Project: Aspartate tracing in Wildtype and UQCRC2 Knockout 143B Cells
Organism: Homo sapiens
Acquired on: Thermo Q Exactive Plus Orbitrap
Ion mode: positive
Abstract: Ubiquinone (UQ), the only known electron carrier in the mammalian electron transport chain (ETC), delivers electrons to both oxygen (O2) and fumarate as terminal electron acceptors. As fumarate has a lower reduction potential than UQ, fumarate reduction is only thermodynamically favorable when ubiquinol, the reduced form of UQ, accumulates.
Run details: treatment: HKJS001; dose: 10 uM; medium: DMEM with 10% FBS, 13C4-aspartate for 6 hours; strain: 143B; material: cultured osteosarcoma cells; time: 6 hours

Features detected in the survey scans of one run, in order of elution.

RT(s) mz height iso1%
419 596.212 4.3e4 -
419 421.069 4.3e4 -
419 192.102 3.3e4 -
419 185.117 3.2e4 -
420 182.073 1.1e5 -
420 441.056 9.9e4 -
420 124.041 8.8e4 -
420 212.081 6.8e4 -
420 260.058 5.4e4 -
420 126.103 4.1e4 -
420 426.150 3.6e4 -
420 652.143 2.8e4 -
422 103.054 1.1e5 -
422 286.103 9.5e4 -
422 204.063 7.9e4 -
422 566.197 7.4e4 -
422 175.096 5.6e4 -
422 588.179 5.1e4 -
422 229.154 5.0e4 -
422 168.123 4.7e4 -
422 429.100 4.6e4 -
422 618.193 4.1e4 -
422 332.185 4.0e4 -
423 137.060 1.4e5 -
423 236.072 1.3e5 -
423 109.065 8.8e4 -
423 242.018 8.2e4 -
423 419.074 8.0e4 -
423 684.201 5.5e4 -
423 339.263 5.0e4 -
423 393.297 4.6e4 -
423 256.175 4.1e4 -
423 279.027 4.0e4 -
423 177.091 3.8e4 -
423 364.226 3.5e4 -
423 281.247 3.1e4 -
423 174.124 2.7e4 -
425 121.065 2.4e5 -
425 213.138 2.0e5 -
425 169.133 1.9e5 -
425 101.108 1.8e5 -
425 115.123 1.8e5 -
425 143.118 1.7e5 -
425 245.077 1.5e5 -
425 127.123 9.7e4 -
425 157.170 9.5e4 -
425 280.096 8.1e4 -
425 198.128 8.1e4 -
425 415.137 7.0e4 -
425 407.105 6.2e4 -
425 200.143 5.7e4 -
425 143.081 5.2e4 -
425 227.154 5.1e4 -
425 202.122 5.0e4 -
425 158.165 4.9e4 -
425 141.102 4.3e4 -
425 282.279 4.2e4 -
425 217.106 4.2e4 -
425 214.159 4.2e4 -
425 261.144 4.1e4 -
425 163.123 3.8e4 -
425 284.961 3.7e4 -
425 225.138 3.7e4 -
425 125.096 3.5e4 -
425 166.097 3.4e4 -
426 371.112 5.8e4 -
426 82.066 4.9e4 -
426 218.011 3.7e4 -
426 127.074 3.6e4 -
426 174.149 3.2e4 -
426 89.073 3.1e4 -
428 244.043 6.5e4 -
428 202.107 6.5e4 -
428 171.143 5.0e4 -
428 93.070 4.1e4 -
428 330.072 4.0e4 -
428 268.138 3.3e4 -
428 151.086 2.9e4 -
429 133.076 2.0e5 -
429 333.168 9.6e4 -
429 146.092 4.8e4 -
429 350.101 3.5e4 -
429 164.070 3.5e4 -
429 150.058 3.2e4 -
429 449.087 3.0e4 -
429 201.112 2.9e4 -
429 284.135 2.8e4 -
431 198.149 3.1e4 -
431 213.184 3.0e4 -
431 113.116 2.7e4 -
432 385.127 1.0e5 -
432 162.119 8.6e4 -
432 86.006 6.5e4 -
432 251.070 6.0e4 -
432 248.027 4.4e4 -
433 162.105 1.1e5 -
433 274.187 8.0e4 -
433 74.095 6.3e4 -
433 249.184 4.8e4 -
433 210.196 3.7e4 -
433 220.925 3.6e4 -
433 207.138 3.4e4 -
435 112.076 7.0e4 -
435 248.124 6.5e4 -
436 197.089 5.8e4 -
436 204.123 3.2e4 -
436 200.128 2.9e4 -
438 213.123 1.2e5 -
438 212.033 6.3e4 -
438 274.056 5.1e4 -
438 218.102 4.3e4 -
438 249.108 4.3e4 -
438 611.183 4.2e4 -
438 148.076 4.0e4 -
438 199.170 3.8e4 -
438 166.975 3.7e4 -
439 402.143 1.3e5 -
439 158.986 1.2e5 -
439 134.081 6.1e4 -
439 220.117 3.4e4 -
439 304.175 3.4e4 -
439 174.149 3.1e4 -
439 255.231 3.1e4 -
439 212.111 3.0e4 -
439 332.185 2.8e4 -
439 90.055 2.7e4 -
439 155.070 2.6e4 -
441 176.091 1.1e5 -
441 124.041 1.0e5 -
441 324.216 7.1e4 -
441 144.927 7.1e4 -
441 179.091 6.4e4 -
441 236.150 6.1e4 -
441 90.018 3.7e4 -
441 231.133 3.6e4 -
441 127.112 3.5e4 -
441 206.154 3.1e4 -
441 283.190 3.0e4 -
442 244.129 1.8e5 -
442 188.035 1.6e5 -
442 235.092 4.4e4 -
442 759.220 2.8e4 -
444 149.026 1.5e5 -
444 247.128 1.0e5 -
444 215.158 4.9e4 -
444 209.153 4.1e4 -
444 185.128 3.9e4 -
444 405.199 2.7e4 -
444 156.981 2.3e4 -
445 124.024 5.0e4 -
445 399.250 4.4e4 -
445 244.066 4.0e4 -
445 420.331 4.0e4 -
445 335.278 3.7e4 -
445 201.123 3.2e4 -
447 284.170 6.6e4 -
447 171.156 5.1e4 -
447 173.074 3.0e4 -
448 203.052 1.2e5 -
448 279.118 6.6e4 -
448 114.066 4.9e4 -
448 122.096 4.0e4 -
448 198.149 3.9e4 -
448 429.278 3.5e4 -
448 137.025 3.2e4 -
450 344.090 1.1e5 -
450 204.086 9.5e4 -
450 147.022 4.9e4 -
450 168.077 4.8e4 -
450 186.076 4.7e4 -
450 222.097 3.5e4 -
450 177.051 3.4e4 -
450 237.184 3.1e4 -
450 198.112 3.0e4 -
451 291.021 4.5e4 -
451 194.102 4.2e4 -
451 173.021 4.0e4 -
451 140.070 3.7e4 -
452 139.988 1.4e5 -
452 269.039 1.3e5 -
452 203.102 1.2e5 -
452 116.962 6.2e4 -
452 177.001 5.7e4 -
452 429.207 5.3e4 -
452 165.051 5.0e4 -
452 151.112 3.9e4 -
452 223.096 3.6e4 -
454 277.089 1.9e5 -
454 422.105 6.7e4 -
454 384.149 4.0e4 -
454 274.216 3.5e4 -
454 617.218 3.3e4 -
454 89.108 2.6e4 -
455 406.131 2.0e5 -
455 157.988 1.2e5 -
455 141.983 5.5e4 -
455 137.096 4.6e4 -
455 185.082 3.3e4 -
455 127.075 3.0e4 -
457 275.090 1.1e5 -
